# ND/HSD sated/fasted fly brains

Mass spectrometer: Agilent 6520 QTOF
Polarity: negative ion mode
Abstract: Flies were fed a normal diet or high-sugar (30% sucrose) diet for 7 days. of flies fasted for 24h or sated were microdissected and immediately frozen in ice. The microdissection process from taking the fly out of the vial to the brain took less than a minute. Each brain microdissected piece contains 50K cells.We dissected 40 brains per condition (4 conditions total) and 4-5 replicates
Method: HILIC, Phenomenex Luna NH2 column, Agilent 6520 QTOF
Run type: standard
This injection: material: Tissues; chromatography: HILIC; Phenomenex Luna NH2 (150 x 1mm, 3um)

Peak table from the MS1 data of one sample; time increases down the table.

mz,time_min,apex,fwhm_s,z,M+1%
116.963,33.00,5.3e2,21,-,-
490.804,33.05,6.4e2,8,-,-
311.901,33.05,6.1e2,11,-,-
174.058,33.06,5.2e2,28,-,-
325.020,33.08,6.3e2,39,-,-
233.046,33.08,6.3e2,32,-,-
205.161,33.08,5.4e2,21,-,-
417.070,33.10,8.1e2,11,-,-
112.985,33.10,6.8e2,22,-,-
338.893,33.10,6.6e2,11,-,-
152.927,33.10,5.6e2,6,-,-
173.076,33.10,5.5e2,118,-,-
168.962,33.10,5.3e2,32,-,-
312.987,33.11,8.5e2,27,-,-
186.971,33.11,7.8e2,7,-,-
165.019,33.11,5.9e2,12,-,-
214.913,33.13,1.1e3,38,-,-
209.934,33.13,6.4e2,39,-,-
1042.042,33.15,6.5e2,17,-,-
605.998,33.16,5.5e2,60,-,-
414.866,33.16,5.1e2,16,-,-
1034.991,33.18,1.4e3,124,-,-
969.002,33.18,6.5e2,53,-,-
398.860,33.18,6.2e2,11,-,-
1016.988,33.18,5.8e2,49,-,-
196.904,33.20,8.0e2,32,-,-
534.807,33.20,7.8e2,55,-,-
209.068,33.20,7.6e2,76,-,-
261.060,33.20,6.3e2,11,-,-
263.041,33.20,5.9e2,14,-,-
430.837,33.21,7.7e2,8,-,-
534.810,33.21,6.6e2,9,-,-
291.106,33.21,5.7e2,10,-,-
256.235,33.21,5.5e2,19,-,-
337.900,33.23,8.0e2,12,-,-
150.937,33.23,7.5e2,16,-,-
194.907,33.24,8.9e2,8,-,-
1031.980,33.26,8.5e2,88,-,-
354.854,33.26,7.4e2,40,-,-
212.914,33.26,7.1e2,61,-,-
